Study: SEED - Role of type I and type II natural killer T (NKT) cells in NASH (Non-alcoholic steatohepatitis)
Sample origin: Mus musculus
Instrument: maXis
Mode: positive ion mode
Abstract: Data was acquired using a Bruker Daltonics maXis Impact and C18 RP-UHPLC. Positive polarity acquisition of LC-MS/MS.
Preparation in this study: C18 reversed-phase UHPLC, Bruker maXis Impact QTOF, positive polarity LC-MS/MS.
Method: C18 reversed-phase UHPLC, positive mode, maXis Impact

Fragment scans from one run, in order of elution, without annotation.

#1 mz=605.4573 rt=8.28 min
| m/z | rel. int. |
|---|---|
| 325.2145 | 100 |
| 326.2177 | 21 |
| 591.2656 | 5 |

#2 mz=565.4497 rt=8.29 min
| m/z | rel. int. |
|---|---|
| 109.1028 | 1 |
| 170.1536 | 1 |
| 293.2124 | 15 |
| 294.2158 | 3 |
| 295.2272 | 13 |
| 296.2305 | 2 |
| 562.4954 | 1 |
| 563.4333 | 10 |
| 563.4907 | 1 |
| 565.4490 | 100 |

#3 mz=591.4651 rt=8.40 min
| m/z | rel. int. |
|---|---|
| 293.2099 | 14 |
| 294.2122 | 2 |
| 321.2429 | 12 |
| 322.2457 | 3 |
| 461.2365 | 2 |
| 505.2233 | 2 |
| 533.1861 | 1 |
| 533.2589 | 15 |
| 534.2637 | 6 |
| 591.4656 | 100 |

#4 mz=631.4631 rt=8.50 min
| m/z | rel. int. |
|---|---|
| 293.2119 | 5 |
| 319.2273 | 12 |
| 333.2029 | 15 |
| 335.2244 | 31 |
| 336.2254 | 10 |
| 361.2381 | 25 |
| 362.2411 | 4 |
| 629.4438 | 9 |
| 631.4601 | 100 |

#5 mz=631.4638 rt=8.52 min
| m/z | rel. int. |
|---|---|
| 120.0813 | 7 |
| 279.2291 | 6 |
| 319.2267 | 9 |
| 321.2466 | 6 |
| 333.2074 | 18 |
| 335.2229 | 15 |
| 336.2288 | 9 |
| 361.2401 | 18 |
| 362.2464 | 6 |
| 631.4594 | 100 |

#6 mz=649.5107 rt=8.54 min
| m/z | rel. int. |
|---|---|
| 333.2418 | 5 |
| 337.2397 | 37 |
| 338.2431 | 8 |
| 351.2550 | 13 |
| 647.4944 | 62 |
| 649.5106 | 100 |

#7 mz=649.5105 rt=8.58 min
| m/z | rel. int. |
|---|---|
| 333.2443 | 14 |
| 337.2395 | 100 |
| 338.2429 | 19 |
| 647.4946 | 52 |
| 649.5080 | 14 |

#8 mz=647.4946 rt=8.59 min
| m/z | rel. int. |
|---|---|
| 333.2446 | 15 |
| 337.2398 | 100 |
| 338.2429 | 22 |
| 647.4951 | 39 |

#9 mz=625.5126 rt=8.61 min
| m/z | rel. int. |
|---|---|
| 95.0863 | 5 |
| 161.1342 | 5 |
| 261.2247 | 9 |
| 279.2347 | 35 |
| 280.2408 | 7 |
| 297.2456 | 5 |
| 540.0129 | 10 |
| 558.0262 | 5 |
| 622.0383 | 100 |
| 623.0385 | 26 |

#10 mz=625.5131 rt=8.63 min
| m/z | rel. int. |
|---|---|
| 109.1013 | 5 |
| 261.2257 | 12 |
| 279.2356 | 28 |
| 280.2397 | 7 |
| 297.2467 | 8 |
| 477.9976 | 5 |
| 540.0122 | 16 |
| 558.0235 | 6 |
| 622.0366 | 100 |
| 623.0409 | 26 |

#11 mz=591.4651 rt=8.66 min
| m/z | rel. int. |
|---|---|
| 295.2287 | 52 |
| 296.2322 | 7 |
| 310.3167 | 5 |
| 319.2295 | 100 |
| 320.2337 | 24 |
| 321.2316 | 4 |
| 533.2637 | 6 |
| 589.4521 | 78 |
| 591.4671 | 38 |

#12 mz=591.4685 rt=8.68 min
| m/z | rel. int. |
|---|---|
| 295.2290 | 60 |
| 296.2317 | 6 |
| 306.2811 | 6 |
| 319.2287 | 95 |
| 320.2324 | 24 |
| 321.2424 | 5 |
| 589.4524 | 100 |
| 591.4664 | 40 |

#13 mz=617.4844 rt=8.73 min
| m/z | rel. int. |
|---|---|
| 319.2299 | 100 |
| 320.2335 | 24 |
| 321.2444 | 70 |
| 322.2480 | 15 |
| 540.0127 | 5 |
| 614.4542 | 7 |
| 615.4655 | 5 |
| 615.5903 | 6 |
| 617.4852 | 53 |

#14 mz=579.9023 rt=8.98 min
| m/z | rel. int. |
|---|---|
| 81.0712 | 60 |
| 87.0463 | 100 |
| 95.0861 | 79 |
| 145.0888 | 60 |
| 161.1356 | 37 |
| 279.2377 | 54 |
| 559.3764 | 87 |
| 559.8716 | 37 |
| 577.4849 | 54 |

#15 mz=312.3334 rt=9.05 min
| m/z | rel. int. |
|---|---|
| 88.0771 | 15 |
| 312.3317 | 100 |

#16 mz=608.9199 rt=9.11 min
| m/z | rel. int. |
|---|---|
| 87.0452 | 8 |
| 547.2826 | 17 |
| 548.2828 | 7 |
| 607.3043 | 100 |

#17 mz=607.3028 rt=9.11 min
| m/z | rel. int. |
|---|---|
| 87.0458 | 7 |
| 88.0506 | 1 |
| 203.1340 | 1 |
| 460.2292 | 1 |
| 520.2494 | 1 |
| 547.2825 | 16 |
| 548.2881 | 8 |
| 579.2795 | 1 |
| 588.3979 | 3 |
| 607.3047 | 100 |

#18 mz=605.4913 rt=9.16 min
| m/z | rel. int. |
|---|---|
| 87.0459 | 3 |
| 307.2324 | 17 |
| 308.2358 | 3 |
| 321.2481 | 9 |
| 322.2530 | 2 |
| 461.2436 | 1 |
| 547.2836 | 8 |
| 548.2853 | 3 |
| 603.4269 | 2 |
| 605.4891 | 100 |

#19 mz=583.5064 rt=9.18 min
| m/z | rel. int. |
|---|---|
| 97.1033 | 20 |
| 109.1029 | 21 |
| 111.1190 | 20 |
| 121.1036 | 20 |
| 135.1196 | 43 |
| 217.2000 | 71 |
| 235.2117 | 100 |
| 236.2142 | 21 |
| 253.2206 | 58 |
| 285.2502 | 29 |

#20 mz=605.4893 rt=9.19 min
| m/z | rel. int. |
|---|---|
| 307.2316 | 17 |
| 308.2357 | 4 |
| 321.2475 | 10 |
| 322.2516 | 2 |
| 547.2855 | 1 |
| 605.4895 | 100 |

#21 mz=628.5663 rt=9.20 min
| m/z | rel. int. |
|---|---|
| 223.0689 | 65 |
| 225.0489 | 29 |
| 285.0163 | 42 |
| 299.0684 | 57 |
| 300.0683 | 16 |
| 355.0775 | 100 |
| 356.0784 | 41 |
| 357.0773 | 24 |
| 359.0365 | 27 |
| 371.1101 | 25 |

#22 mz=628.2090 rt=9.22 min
| m/z | rel. int. |
|---|---|
| 223.0681 | 48 |
| 224.0688 | 15 |
| 225.0477 | 24 |
| 285.0156 | 35 |
| 299.0678 | 44 |
| 355.0784 | 100 |
| 356.0786 | 33 |
| 357.0745 | 17 |
| 359.0367 | 23 |
| 371.1097 | 22 |

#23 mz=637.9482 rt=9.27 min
| m/z | rel. int. |
|---|---|
| 87.0461 | 100 |
| 203.1339 | 21 |
| 226.9589 | 18 |
| 538.5320 | 8 |
| 617.4216 | 12 |
| 635.1603 | 14 |
| 636.1732 | 11 |

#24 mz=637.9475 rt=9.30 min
| m/z | rel. int. |
|---|---|
| 87.0463 | 100 |
| 117.0936 | 16 |
| 203.1309 | 8 |
| 359.2220 | 8 |
| 417.2607 | 6 |
| 475.3003 | 7 |
| 617.4196 | 15 |
| 617.9235 | 9 |
| 618.4191 | 6 |
| 635.4852 | 6 |

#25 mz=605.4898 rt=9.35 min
| m/z | rel. int. |
|---|---|
| 295.2312 | 48 |
| 296.2341 | 5 |
| 333.2480 | 100 |
| 334.2515 | 24 |
| 603.4236 | 10 |
| 603.9249 | 5 |
| 605.4904 | 51 |

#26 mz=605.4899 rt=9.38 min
| m/z | rel. int. |
|---|---|
| 295.2326 | 36 |
| 296.2389 | 10 |
| 333.2493 | 100 |
| 334.2519 | 25 |
| 335.2553 | 4 |
| 603.4272 | 30 |
| 603.9297 | 11 |
| 605.4911 | 54 |

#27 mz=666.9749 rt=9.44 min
| m/z | rel. int. |
|---|---|
| 87.0465 | 100 |
| 117.0943 | 19 |
| 203.1334 | 12 |
| 261.1787 | 9 |
| 301.2220 | 12 |
| 373.2478 | 22 |
| 599.4616 | 21 |
| 646.4510 | 21 |
| 646.9431 | 11 |
| 663.4700 | 13 |

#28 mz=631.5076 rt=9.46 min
| m/z | rel. int. |
|---|---|
| 321.2483 | 50 |
| 322.2511 | 10 |
| 333.2489 | 100 |
| 334.2524 | 27 |
| 631.5074 | 48 |

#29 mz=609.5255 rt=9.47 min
| m/z | rel. int. |
|---|---|
| 95.0877 | 32 |
| 109.1039 | 35 |
| 123.1199 | 26 |
| 161.1365 | 25 |
| 179.1478 | 23 |
| 243.2176 | 23 |
| 261.2272 | 69 |
| 279.2394 | 100 |
| 293.2555 | 33 |
| 311.2659 | 29 |

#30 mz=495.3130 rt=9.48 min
| m/z | rel. int. |
|---|---|
| 158.9654 | 3 |
| 184.8931 | 5 |
| 363.2064 | 6 |
| 493.2385 | 3 |
| 495.3128 | 100 |

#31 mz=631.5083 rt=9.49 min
| m/z | rel. int. |
|---|---|
| 321.2489 | 49 |
| 322.2523 | 11 |
| 333.2488 | 100 |
| 334.2523 | 23 |
| 631.5079 | 41 |

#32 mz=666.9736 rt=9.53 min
| m/z | rel. int. |
|---|---|
| 87.0472 | 100 |
| 175.1397 | 13 |
| 203.1341 | 25 |
| 319.2306 | 10 |
| 475.3053 | 11 |
| 515.3340 | 8 |
| 533.3430 | 11 |
| 646.4454 | 16 |
| 646.9557 | 17 |
| 649.4304 | 9 |

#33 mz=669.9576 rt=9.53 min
| m/z | rel. int. |
|---|---|
| 87.0469 | 40 |
| 200.1260 | 4 |
| 203.1283 | 7 |
| 226.9566 | 5 |
| 361.2429 | 5 |
| 400.8150 | 4 |
| 646.4392 | 4 |
| 647.4537 | 4 |
| 669.9509 | 100 |

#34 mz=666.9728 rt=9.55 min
| m/z | rel. int. |
|---|---|
| 87.0463 | 100 |
| 117.0931 | 30 |
| 175.1353 | 31 |
| 203.1336 | 30 |
| 226.9614 | 27 |
| 601.4694 | 33 |
| 646.4434 | 52 |
| 646.9524 | 30 |
| 663.4762 | 24 |
| 664.4764 | 29 |

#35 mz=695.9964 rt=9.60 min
| m/z | rel. int. |
|---|---|
| 87.0461 | 100 |
| 117.0936 | 27 |
| 145.0904 | 19 |
| 175.1348 | 12 |
| 203.1333 | 22 |
| 233.1827 | 17 |
| 261.1797 | 15 |
| 675.4811 | 14 |
| 675.9639 | 12 |

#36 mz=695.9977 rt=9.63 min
| m/z | rel. int. |
|---|---|
| 87.0464 | 100 |
| 117.0949 | 16 |
| 145.0906 | 14 |
| 175.1377 | 15 |
| 203.1337 | 21 |
| 417.2581 | 10 |
| 631.5135 | 16 |
| 675.4664 | 16 |
| 675.9684 | 9 |
| 676.4692 | 8 |

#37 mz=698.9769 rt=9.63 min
| m/z | rel. int. |
|---|---|
| 87.0466 | 36 |
| 145.0896 | 4 |
| 203.1349 | 6 |
| 261.1776 | 4 |
| 417.2614 | 3 |
| 631.5118 | 13 |
| 632.5141 | 5 |
| 675.4766 | 7 |
| 675.9749 | 5 |
| 698.9770 | 100 |

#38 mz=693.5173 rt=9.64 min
| m/z | rel. int. |
|---|---|
| 87.0473 | 100 |
| 117.0935 | 10 |
| 175.1370 | 10 |
| 200.1281 | 11 |
| 203.1322 | 20 |
| 261.1756 | 14 |
| 417.2524 | 9 |
| 475.3100 | 9 |
| 675.4689 | 9 |
| 691.4889 | 23 |

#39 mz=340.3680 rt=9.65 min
| m/z | rel. int. |
|---|---|
| 88.0789 | 14 |
| 338.3480 | 5 |
| 340.3684 | 100 |

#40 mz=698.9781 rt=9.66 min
| m/z | rel. int. |
|---|---|
| 87.0465 | 33 |
| 145.0880 | 3 |
| 203.1350 | 6 |
| 341.2061 | 3 |
| 475.3031 | 5 |
| 631.5084 | 11 |
| 632.5132 | 6 |
| 675.4707 | 8 |
| 675.9734 | 4 |
| 698.9757 | 100 |

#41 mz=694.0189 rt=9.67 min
| m/z | rel. int. |
|---|---|
| 87.0464 | 100 |
| 117.0934 | 21 |
| 175.1390 | 10 |
| 200.1324 | 12 |
| 203.1315 | 31 |
| 261.1776 | 17 |
| 399.2468 | 11 |
| 675.4776 | 11 |
| 691.4838 | 32 |
| 692.4825 | 18 |

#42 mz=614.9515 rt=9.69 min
| m/z | rel. int. |
|---|---|
| 99.0835 | 33 |
| 115.0778 | 33 |
| 157.1283 | 100 |
| 206.1459 | 30 |
| 263.2437 | 35 |
| 594.4117 | 34 |
| 611.4047 | 55 |
| 611.9060 | 68 |
| 612.4078 | 51 |
| 612.4796 | 29 |

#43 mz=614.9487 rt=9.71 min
| m/z | rel. int. |
|---|---|
| 87.0472 | 28 |
| 157.1252 | 100 |
| 175.1388 | 24 |
| 594.4223 | 25 |
| 594.9241 | 42 |
| 611.4127 | 65 |
| 611.4873 | 26 |
| 611.9117 | 67 |
| 612.4155 | 33 |
| 613.3552 | 29 |

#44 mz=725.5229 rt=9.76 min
| m/z | rel. int. |
|---|---|
| 87.0472 | 100 |
| 117.0931 | 13 |
| 145.0917 | 8 |
| 175.1376 | 12 |
| 200.1283 | 7 |
| 203.1359 | 22 |
| 261.1801 | 8 |
| 319.2268 | 12 |
| 341.2052 | 10 |
| 704.9946 | 12 |

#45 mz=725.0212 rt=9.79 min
| m/z | rel. int. |
|---|---|
| 87.0469 | 100 |
| 88.0505 | 12 |
| 117.0945 | 17 |
| 145.0891 | 11 |
| 200.1298 | 11 |
| 203.1360 | 36 |
| 261.1796 | 11 |
| 341.2046 | 8 |
| 417.2628 | 7 |
| 704.4899 | 8 |

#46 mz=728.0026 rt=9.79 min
| m/z | rel. int. |
|---|---|
| 87.0469 | 29 |
| 200.1314 | 7 |
| 203.1352 | 11 |
| 261.1780 | 5 |
| 704.4971 | 6 |
| 724.8435 | 7 |
| 725.5081 | 8 |
| 725.8461 | 4 |
| 726.1760 | 6 |
| 728.0019 | 100 |

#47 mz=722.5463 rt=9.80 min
| m/z | rel. int. |
|---|---|
| 87.0471 | 100 |
| 117.0935 | 17 |
| 175.1396 | 10 |
| 203.1360 | 23 |
| 261.1778 | 14 |
| 284.3064 | 10 |
| 521.5305 | 9 |
| 538.5458 | 12 |
| 539.5417 | 32 |
| 557.5474 | 16 |

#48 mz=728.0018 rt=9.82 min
| m/z | rel. int. |
|---|---|
| 87.0473 | 35 |
| 200.1285 | 5 |
| 203.1345 | 6 |
| 475.3028 | 4 |
| 704.4972 | 7 |
| 724.8395 | 6 |
| 725.1725 | 6 |
| 725.5134 | 7 |
| 725.8457 | 4 |
| 728.0000 | 100 |

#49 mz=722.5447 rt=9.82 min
| m/z | rel. int. |
|---|---|
| 87.0469 | 100 |
| 117.0947 | 18 |
| 145.0896 | 10 |
| 175.1419 | 13 |
| 203.1357 | 33 |
| 261.1820 | 9 |
| 284.3048 | 9 |
| 538.5394 | 12 |
| 539.5406 | 22 |
| 557.5467 | 10 |

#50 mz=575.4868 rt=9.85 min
| m/z | rel. int. |
|---|---|
| 135.1203 | 5 |
| 279.2439 | 3 |
| 540.4683 | 2 |
| 557.4712 | 3 |
| 573.3843 | 8 |
| 573.5195 | 8 |
| 575.4863 | 100 |

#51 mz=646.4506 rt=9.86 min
| m/z | rel. int. |
|---|---|
| 99.0830 | 10 |
| 157.1283 | 14 |
| 158.9693 | 3 |
| 215.1726 | 4 |
| 216.9334 | 4 |
| 226.9599 | 4 |
| 623.4509 | 7 |
| 623.9442 | 8 |
| 643.5107 | 5 |
| 646.4532 | 100 |

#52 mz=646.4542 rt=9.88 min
| m/z | rel. int. |
|---|---|
| 99.0818 | 5 |
| 157.1264 | 9 |
| 624.4518 | 5 |
| 643.5012 | 6 |
| 646.4542 | 100 |

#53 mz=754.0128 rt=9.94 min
| m/z | rel. int. |
|---|---|
| 87.0437 | 100 |
| 117.0903 | 19 |
| 145.0865 | 16 |
| 200.1220 | 13 |
| 203.1271 | 35 |
| 233.1735 | 12 |
| 261.1673 | 13 |
| 623.4625 | 38 |
| 624.4664 | 15 |
| 733.4891 | 16 |

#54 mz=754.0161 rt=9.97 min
| m/z | rel. int. |
|---|---|
| 87.0438 | 100 |
| 117.0913 | 17 |
| 145.0852 | 12 |
| 175.1314 | 9 |
| 200.1214 | 12 |
| 203.1273 | 25 |
| 261.1694 | 12 |
| 623.4646 | 30 |
| 624.4584 | 10 |
| 733.4873 | 7 |

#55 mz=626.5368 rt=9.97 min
| m/z | rel. int. |
|---|---|
| 279.2293 | 6 |
| 623.0326 | 10 |
| 623.4603 | 100 |
| 624.4650 | 48 |

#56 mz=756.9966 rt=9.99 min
| m/z | rel. int. |
|---|---|
| 87.0439 | 27 |
| 200.1229 | 6 |
| 203.1272 | 6 |
| 341.1928 | 4 |
| 623.4630 | 21 |
| 624.4702 | 5 |
| 733.4869 | 4 |
| 733.9884 | 4 |
| 754.5807 | 4 |
| 756.9977 | 100 |

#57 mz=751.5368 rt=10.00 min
| m/z | rel. int. |
|---|---|
| 87.0439 | 100 |
| 117.0902 | 9 |
| 145.0863 | 11 |
| 175.1332 | 11 |
| 200.1197 | 12 |
| 203.1285 | 29 |
| 475.2893 | 9 |
| 623.4641 | 34 |
| 624.4667 | 14 |
| 748.4901 | 8 |

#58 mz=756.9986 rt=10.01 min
| m/z | rel. int. |
|---|---|
| 87.0438 | 27 |
| 145.0857 | 5 |
| 203.1290 | 9 |
| 261.1691 | 4 |
| 417.2438 | 4 |
| 623.4640 | 14 |
| 624.4655 | 6 |
| 733.4905 | 4 |
| 754.5800 | 6 |
| 756.9986 | 100 |

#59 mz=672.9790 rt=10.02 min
| m/z | rel. int. |
|---|---|
| 87.0444 | 13 |
| 115.0760 | 21 |
| 117.0906 | 20 |
| 157.1218 | 97 |
| 233.1718 | 13 |
| 357.2759 | 90 |
| 652.4418 | 18 |
| 669.4349 | 59 |
| 669.9365 | 100 |
| 670.4326 | 48 |

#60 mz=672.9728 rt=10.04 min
| m/z | rel. int. |
|---|---|
| 99.0800 | 14 |
| 157.1215 | 20 |
| 175.1323 | 10 |
| 339.2653 | 16 |
| 357.2781 | 100 |
| 358.2826 | 20 |
| 652.9495 | 10 |
| 669.4255 | 20 |
| 669.9306 | 40 |
| 670.4288 | 20 |

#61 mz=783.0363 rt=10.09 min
| m/z | rel. int. |
|---|---|
| 87.0441 | 100 |
| 145.0853 | 18 |
| 175.1324 | 13 |
| 200.1200 | 10 |
| 203.1279 | 40 |
| 204.1299 | 11 |
| 233.1715 | 13 |
| 261.1710 | 18 |
| 443.3114 | 22 |
| 781.5282 | 10 |

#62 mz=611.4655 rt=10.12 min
| m/z | rel. int. |
|---|---|
| 87.0423 | 7 |
| 104.9928 | 2 |
| 299.3038 | 3 |
| 443.3145 | 3 |
| 444.3165 | 2 |
| 469.3254 | 5 |
| 608.4554 | 4 |
| 609.2778 | 2 |
| 609.5162 | 2 |
| 611.4667 | 100 |

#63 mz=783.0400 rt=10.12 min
| m/z | rel. int. |
|---|---|
| 87.0440 | 100 |
| 117.0902 | 21 |
| 145.0850 | 13 |
| 175.1324 | 9 |
| 200.1230 | 16 |
| 203.1283 | 30 |
| 233.1729 | 9 |
| 261.1704 | 18 |
| 319.2151 | 9 |
| 341.1923 | 10 |

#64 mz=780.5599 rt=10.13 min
| m/z | rel. int. |
|---|---|
| 87.0440 | 100 |
| 117.0916 | 15 |
| 145.0865 | 11 |
| 175.1328 | 9 |
| 200.1207 | 20 |
| 203.1282 | 36 |
| 261.1705 | 14 |
| 319.2106 | 9 |
| 417.2482 | 9 |
| 611.4677 | 7 |

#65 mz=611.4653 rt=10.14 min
| m/z | rel. int. |
|---|---|
| 87.0431 | 5 |
| 282.2754 | 2 |
| 299.3064 | 2 |
| 310.3162 | 2 |
| 443.3109 | 2 |
| 469.3195 | 2 |
| 609.2933 | 3 |
| 609.4503 | 3 |
| 611.4649 | 100 |

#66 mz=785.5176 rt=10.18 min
| m/z | rel. int. |
|---|---|
| 87.0439 | 23 |
| 145.0862 | 3 |
| 200.1223 | 5 |
| 203.1273 | 7 |
| 261.1715 | 4 |
| 341.1941 | 3 |
| 621.4486 | 3 |
| 783.5356 | 4 |
| 783.8773 | 3 |
| 785.5147 | 100 |

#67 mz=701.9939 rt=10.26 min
| m/z | rel. int. |
|---|---|
| 99.0794 | 22 |
| 157.1228 | 57 |
| 158.1264 | 16 |
| 226.9506 | 38 |
| 429.3372 | 36 |
| 564.4990 | 33 |
| 698.4534 | 100 |
| 698.9535 | 98 |
| 699.4453 | 50 |
| 699.9564 | 27 |

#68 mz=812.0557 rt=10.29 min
| m/z | rel. int. |
|---|---|
| 87.0437 | 100 |
| 117.0891 | 16 |
| 145.0849 | 12 |
| 175.1350 | 12 |
| 200.1190 | 14 |
| 203.1272 | 44 |
| 229.1427 | 9 |
| 233.1741 | 9 |
| 261.1674 | 15 |
| 341.1955 | 10 |

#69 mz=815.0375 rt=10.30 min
| m/z | rel. int. |
|---|---|
| 87.0436 | 30 |
| 145.0854 | 4 |
| 200.1226 | 9 |
| 203.1280 | 10 |
| 261.1693 | 3 |
| 319.2112 | 3 |
| 341.1946 | 3 |
| 417.2435 | 4 |
| 812.5569 | 4 |
| 815.0388 | 100 |

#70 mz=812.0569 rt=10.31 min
| m/z | rel. int. |
|---|---|
| 87.0442 | 100 |
| 117.0895 | 18 |
| 145.0842 | 10 |
| 175.1323 | 10 |
| 200.1205 | 17 |
| 203.1278 | 32 |
| 233.1757 | 10 |
| 261.1696 | 15 |
| 417.2419 | 8 |
| 812.0659 | 9 |

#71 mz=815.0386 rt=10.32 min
| m/z | rel. int. |
|---|---|
| 87.0442 | 25 |
| 145.0872 | 3 |
| 200.1200 | 4 |
| 203.1265 | 6 |
| 229.1429 | 2 |
| 261.1683 | 5 |
| 417.2432 | 3 |
| 707.4522 | 2 |
| 812.5598 | 3 |
| 815.0384 | 100 |

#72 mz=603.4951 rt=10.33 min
| m/z | rel. int. |
|---|---|
| 600.4799 | 7 |
| 601.4799 | 100 |
| 603.4955 | 70 |

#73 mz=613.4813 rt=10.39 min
| m/z | rel. int. |
|---|---|
| 282.2786 | 13 |
| 299.3044 | 7 |
| 310.3108 | 12 |
| 327.3394 | 9 |
| 565.5673 | 7 |
| 610.4505 | 7 |
| 611.3881 | 31 |
| 611.4677 | 18 |
| 611.8853 | 17 |
| 613.4816 | 100 |

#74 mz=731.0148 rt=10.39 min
| m/z | rel. int. |
|---|---|
| 99.0798 | 15 |
| 157.1217 | 72 |
| 215.1654 | 26 |
| 710.9911 | 15 |
| 727.4709 | 85 |
| 727.9130 | 17 |
| 727.9745 | 100 |
| 728.4747 | 45 |
| 728.9794 | 20 |
| 729.4904 | 14 |

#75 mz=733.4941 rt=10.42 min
| m/z | rel. int. |
|---|---|
| 87.0426 | 4 |
| 99.0802 | 8 |
| 115.0748 | 4 |
| 157.1240 | 31 |
| 158.1265 | 4 |
| 226.9520 | 13 |
| 710.4908 | 3 |
| 730.5398 | 3 |
| 731.4908 | 5 |
| 733.4921 | 100 |

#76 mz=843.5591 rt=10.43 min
| m/z | rel. int. |
|---|---|
| 87.0435 | 28 |
| 145.0867 | 4 |
| 200.1223 | 5 |
| 203.1247 | 13 |
| 261.1684 | 8 |
| 417.2433 | 5 |
| 841.0765 | 5 |
| 841.5862 | 8 |
| 841.9024 | 3 |
| 843.5562 | 100 |

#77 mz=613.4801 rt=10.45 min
| m/z | rel. int. |
|---|---|
| 282.2798 | 5 |
| 299.3053 | 4 |
| 310.3112 | 6 |
| 327.3326 | 3 |
| 331.2194 | 3 |
| 610.4521 | 8 |
| 611.3920 | 24 |
| 611.4626 | 25 |
| 611.8876 | 16 |
| 613.4801 | 100 |

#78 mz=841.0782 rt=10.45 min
| m/z | rel. int. |
|---|---|
| 87.0436 | 100 |
| 117.0884 | 20 |
| 145.0851 | 21 |
| 200.1210 | 20 |
| 203.1270 | 53 |
| 229.1408 | 11 |
| 233.1759 | 13 |
| 261.1711 | 17 |
| 319.2115 | 13 |
| 841.0817 | 22 |

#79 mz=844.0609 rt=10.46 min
| m/z | rel. int. |
|---|---|
| 87.0434 | 25 |
| 145.0854 | 5 |
| 200.1219 | 7 |
| 203.1284 | 12 |
| 261.1736 | 3 |
| 417.2431 | 3 |
| 841.0850 | 3 |
| 841.5798 | 5 |
| 842.0892 | 4 |
| 844.0603 | 100 |

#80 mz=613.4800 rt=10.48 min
| m/z | rel. int. |
|---|---|
| 158.9630 | 4 |
| 282.2775 | 4 |
| 310.3124 | 5 |
| 327.3386 | 3 |
| 565.5814 | 3 |
| 588.3864 | 2 |
| 611.3898 | 26 |
| 611.4623 | 13 |
| 611.8917 | 14 |
| 613.4800 | 100 |

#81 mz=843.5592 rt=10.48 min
| m/z | rel. int. |
|---|---|
| 87.0440 | 25 |
| 145.0862 | 5 |
| 200.1210 | 6 |
| 203.1277 | 13 |
| 229.1416 | 5 |
| 261.1719 | 2 |
| 319.2099 | 2 |
| 841.0775 | 4 |
| 841.5812 | 4 |
| 843.5590 | 100 |

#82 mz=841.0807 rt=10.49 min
| m/z | rel. int. |
|---|---|
| 87.0436 | 100 |
| 88.0481 | 11 |
| 117.0909 | 15 |
| 145.0851 | 16 |
| 175.1333 | 17 |
| 200.1216 | 16 |
| 203.1286 | 43 |
| 261.1695 | 28 |
| 319.2120 | 11 |
| 841.0819 | 19 |

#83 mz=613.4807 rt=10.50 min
| m/z | rel. int. |
|---|---|
| 87.0433 | 7 |
| 216.9227 | 5 |
| 282.2807 | 5 |
| 310.3142 | 7 |
| 333.2397 | 8 |
| 565.5756 | 5 |
| 611.3903 | 31 |
| 611.4662 | 82 |
| 611.8903 | 19 |
| 613.4818 | 100 |

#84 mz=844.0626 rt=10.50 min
| m/z | rel. int. |
|---|---|
| 87.0440 | 31 |
| 145.0869 | 4 |
| 200.1208 | 6 |
| 203.1292 | 11 |
| 229.1433 | 3 |
| 261.1697 | 4 |
| 417.2474 | 3 |
| 841.0764 | 4 |
| 841.5754 | 5 |
| 844.0595 | 100 |

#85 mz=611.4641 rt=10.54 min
| m/z | rel. int. |
|---|---|
| 87.0437 | 1 |
| 333.2399 | 1 |
| 609.4489 | 1 |
| 611.4643 | 100 |

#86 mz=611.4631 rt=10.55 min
| m/z | rel. int. |
|---|---|
| 333.2403 | 1 |
| 471.3389 | 1 |
| 472.3459 | 1 |
| 609.7502 | 1 |
| 611.4635 | 100 |

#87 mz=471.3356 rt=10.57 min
| m/z | rel. int. |
|---|---|
| 104.9917 | 37 |
| 119.0077 | 4 |
| 411.3204 | 14 |
| 471.3359 | 100 |

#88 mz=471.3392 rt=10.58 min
| m/z | rel. int. |
|---|---|
| 104.9920 | 33 |
| 411.3192 | 14 |
| 412.3241 | 4 |
| 471.3369 | 100 |

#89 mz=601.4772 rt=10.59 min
| m/z | rel. int. |
|---|---|
| 90.9755 | 3 |
| 135.1159 | 4 |
| 158.9643 | 5 |
| 226.9510 | 9 |
| 261.2230 | 3 |
| 471.3357 | 4 |
| 598.4330 | 3 |
| 598.7294 | 3 |
| 599.4658 | 26 |
| 601.4784 | 100 |

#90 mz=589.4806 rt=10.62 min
| m/z | rel. int. |
|---|---|
| 226.9489 | 1 |
| 574.4295 | 2 |
| 575.4347 | 1 |
| 576.4408 | 1 |
| 587.4680 | 10 |
| 587.5481 | 14 |
| 589.4801 | 100 |

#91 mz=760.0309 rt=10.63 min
| m/z | rel. int. |
|---|---|
| 157.1219 | 50 |
| 215.1626 | 15 |
| 471.3364 | 12 |
| 589.4828 | 44 |
| 590.4841 | 16 |
| 623.4650 | 23 |
| 756.4965 | 89 |
| 756.9940 | 100 |
| 757.5046 | 44 |
| 758.0070 | 19 |

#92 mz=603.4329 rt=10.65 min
| m/z | rel. int. |
|---|---|
| 135.1161 | 3 |
| 175.1374 | 3 |
| 259.2086 | 3 |
| 277.2145 | 4 |
| 389.2501 | 3 |
| 409.2681 | 3 |
| 471.3453 | 3 |
| 600.4794 | 3 |
| 601.4804 | 39 |
| 603.4351 | 100 |

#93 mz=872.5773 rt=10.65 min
| m/z | rel. int. |
|---|---|
| 87.0436 | 24 |
| 145.0861 | 5 |
| 200.1220 | 7 |
| 203.1275 | 14 |
| 229.1406 | 4 |
| 261.1720 | 5 |
| 417.2428 | 4 |
| 870.0973 | 7 |
| 870.6021 | 5 |
| 872.5776 | 100 |

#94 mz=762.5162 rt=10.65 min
| m/z | rel. int. |
|---|---|
| 87.0441 | 6 |
| 157.1221 | 28 |
| 177.1170 | 7 |
| 200.1184 | 6 |
| 226.9494 | 13 |
| 590.4688 | 5 |
| 624.4697 | 6 |
| 744.1720 | 5 |
| 762.5129 | 100 |

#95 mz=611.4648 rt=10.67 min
| m/z | rel. int. |
|---|---|
| 263.2385 | 4 |
| 264.2400 | 2 |
| 299.3068 | 2 |
| 319.2281 | 2 |
| 543.4816 | 2 |
| 608.7367 | 3 |
| 609.0762 | 2 |
| 609.4135 | 40 |
| 609.7474 | 42 |
| 611.4653 | 100 |

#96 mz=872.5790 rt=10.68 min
| m/z | rel. int. |
|---|---|
| 87.0439 | 22 |
| 200.1217 | 6 |
| 203.1280 | 9 |
| 229.1434 | 3 |
| 261.1704 | 4 |
| 319.2106 | 3 |
| 417.2469 | 3 |
| 870.1067 | 7 |
| 870.6062 | 4 |
| 872.5803 | 100 |

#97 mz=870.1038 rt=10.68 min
| m/z | rel. int. |
|---|---|
| 87.0438 | 100 |
| 117.0919 | 18 |
| 145.0844 | 17 |
| 200.1209 | 23 |
| 203.1272 | 48 |
| 229.1430 | 14 |
| 233.1758 | 13 |
| 261.1680 | 14 |
| 417.2460 | 15 |
| 870.0977 | 20 |

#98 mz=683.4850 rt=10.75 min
| m/z | rel. int. |
|---|---|
| 615.4961 | 100 |
| 616.4973 | 42 |
| 617.4572 | 4 |
| 617.5013 | 11 |

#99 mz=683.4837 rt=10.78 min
| m/z | rel. int. |
|---|---|
| 90.9753 | 6 |
| 158.9660 | 5 |
| 216.9226 | 6 |
| 615.4954 | 100 |
| 616.4945 | 49 |
| 617.4683 | 12 |
| 617.5002 | 12 |
| 618.4465 | 6 |
| 680.4634 | 7 |
| 681.5135 | 6 |

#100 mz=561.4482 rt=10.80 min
| m/z | rel. int. |
|---|---|
| 95.0840 | 2 |
| 133.1009 | 2 |
| 158.9631 | 3 |
| 262.2540 | 3 |
| 298.2760 | 3 |
| 515.3254 | 3 |
| 559.3807 | 20 |
| 559.5167 | 10 |
| 559.8679 | 3 |
| 561.4482 | 100 |

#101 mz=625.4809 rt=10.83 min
| m/z | rel. int. |
|---|---|
| 90.9779 | 1 |
| 226.9538 | 1 |
| 477.9911 | 1 |
| 486.3537 | 1 |
| 495.2657 | 1 |
| 540.0020 | 1 |
| 622.0298 | 11 |
| 623.0349 | 3 |
| 623.4612 | 1 |
| 625.4809 | 100 |

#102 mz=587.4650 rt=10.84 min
| m/z | rel. int. |
|---|---|
| 90.9762 | 1 |
| 158.9615 | 2 |
| 216.9224 | 3 |
| 226.9512 | 2 |
| 576.4384 | 2 |
| 584.4908 | 1 |
| 585.3904 | 1 |
| 585.4582 | 1 |
| 585.5079 | 1 |
| 587.4654 | 100 |

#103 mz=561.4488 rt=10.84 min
| m/z | rel. int. |
|---|---|
| 90.9749 | 5 |
| 158.9641 | 12 |
| 262.2534 | 11 |
| 282.2810 | 5 |
| 310.3051 | 4 |
| 515.3190 | 7 |
| 559.3802 | 64 |
| 559.5187 | 37 |
| 559.8676 | 5 |
| 561.4479 | 100 |

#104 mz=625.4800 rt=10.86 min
| m/z | rel. int. |
|---|---|
| 158.9636 | 1 |
| 389.2543 | 1 |
| 485.3583 | 1 |
| 540.0000 | 2 |
| 554.4236 | 1 |
| 622.0262 | 10 |
| 622.4283 | 1 |
| 623.0325 | 4 |
| 623.4706 | 1 |
| 625.4809 | 100 |

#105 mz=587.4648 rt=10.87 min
| m/z | rel. int. |
|---|---|
| 90.9744 | 2 |
| 123.1179 | 2 |
| 158.9599 | 1 |
| 216.9214 | 3 |
| 226.9558 | 1 |
| 261.2219 | 2 |
| 279.2275 | 2 |
| 576.4510 | 1 |
| 587.4648 | 100 |

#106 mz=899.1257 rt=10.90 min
| m/z | rel. int. |
|---|---|
| 87.0444 | 100 |
| 117.0906 | 27 |
| 175.1340 | 19 |
| 200.1225 | 27 |
| 203.1280 | 43 |
| 261.1725 | 20 |
| 613.4803 | 26 |
| 897.0835 | 22 |
| 897.5771 | 23 |
| 899.1183 | 23 |

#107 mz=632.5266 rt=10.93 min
| m/z | rel. int. |
|---|---|
| 474.3155 | 49 |
| 530.3747 | 44 |
| 586.4383 | 38 |
| 587.4402 | 19 |
| 628.7617 | 17 |
| 629.0950 | 100 |
| 629.4331 | 77 |
| 629.7655 | 36 |
| 630.1024 | 16 |
| 632.5274 | 83 |

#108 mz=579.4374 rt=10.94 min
| m/z | rel. int. |
|---|---|
| 282.2741 | 2 |
| 325.2112 | 2 |
| 576.4225 | 3 |
| 576.4678 | 16 |
| 577.4736 | 4 |
| 579.4368 | 100 |

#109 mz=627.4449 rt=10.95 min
| m/z | rel. int. |
|---|---|
| 201.1128 | 33 |
| 216.1401 | 47 |
| 389.2474 | 36 |
| 447.2881 | 53 |
| 474.3124 | 69 |
| 505.3388 | 27 |
| 530.3760 | 58 |
| 563.3776 | 30 |
| 586.4358 | 51 |
| 625.4772 | 100 |

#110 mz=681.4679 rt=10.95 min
| m/z | rel. int. |
|---|---|
| 131.0342 | 5 |
| 216.9247 | 6 |
| 553.4197 | 7 |
| 612.4659 | 9 |
| 613.4785 | 100 |
| 614.4850 | 50 |
| 615.4899 | 8 |
| 678.4132 | 26 |
| 679.4597 | 9 |

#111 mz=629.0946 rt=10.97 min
| m/z | rel. int. |
|---|---|
| 117.0901 | 7 |
| 409.2654 | 8 |
| 447.2938 | 11 |
| 474.3137 | 25 |
| 530.3730 | 23 |
| 531.3776 | 8 |
| 586.4363 | 22 |
| 621.4196 | 8 |
| 627.4958 | 15 |
| 629.0964 | 100 |

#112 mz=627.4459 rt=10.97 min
| m/z | rel. int. |
|---|---|
| 216.1366 | 50 |
| 380.2462 | 35 |
| 389.2505 | 37 |
| 447.2925 | 56 |
| 474.3133 | 65 |
| 530.3741 | 42 |
| 563.3774 | 33 |
| 586.4388 | 46 |
| 621.4177 | 38 |
| 625.4790 | 100 |

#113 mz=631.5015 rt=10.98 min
| m/z | rel. int. |
|---|---|
| 474.3163 | 11 |
| 530.3755 | 12 |
| 531.3784 | 5 |
| 586.4358 | 7 |
| 587.4396 | 5 |
| 628.7617 | 91 |
| 629.0938 | 100 |
| 629.4281 | 52 |
| 629.5140 | 12 |
| 629.7632 | 22 |

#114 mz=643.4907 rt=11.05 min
| m/z | rel. int. |
|---|---|
| 80.9489 | 4 |
| 605.4548 | 36 |
| 606.4540 | 14 |
| 607.4583 | 4 |
| 640.4112 | 10 |
| 640.5014 | 8 |
| 640.9099 | 10 |
| 641.4106 | 6 |
| 641.5020 | 4 |
| 643.4916 | 100 |

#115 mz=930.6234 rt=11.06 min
| m/z | rel. int. |
|---|---|
| 87.0445 | 30 |
| 145.0862 | 7 |
| 203.1295 | 10 |
| 613.4695 | 8 |
| 617.4788 | 10 |
| 927.7276 | 27 |
| 928.1484 | 8 |
| 928.6420 | 11 |
| 928.7305 | 14 |
| 930.6219 | 100 |

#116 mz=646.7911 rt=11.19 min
| m/z | rel. int. |
|---|---|
| 175.1337 | 79 |
| 380.2434 | 60 |
| 389.2522 | 100 |
| 409.2699 | 68 |
| 438.2904 | 63 |
| 447.2973 | 83 |
| 467.3127 | 57 |
| 496.3345 | 81 |
| 563.3817 | 57 |
| 632.4686 | 65 |

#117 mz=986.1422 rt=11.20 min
| m/z | rel. int. |
|---|---|
| 89.0623 | 3 |
| 133.0856 | 3 |
| 177.1122 | 5 |
| 265.2543 | 4 |
| 309.2794 | 69 |
| 310.2832 | 12 |
| 525.2941 | 3 |
| 983.1611 | 4 |
| 983.6595 | 4 |
| 986.1430 | 100 |

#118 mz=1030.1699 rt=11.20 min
| m/z | rel. int. |
|---|---|
| 133.0842 | 7 |
| 283.2594 | 8 |
| 309.2801 | 100 |
| 310.2853 | 21 |
| 525.2900 | 5 |
| 569.3151 | 5 |
| 951.1260 | 5 |
| 1027.1918 | 6 |
| 1027.6830 | 6 |
| 1030.1705 | 97 |
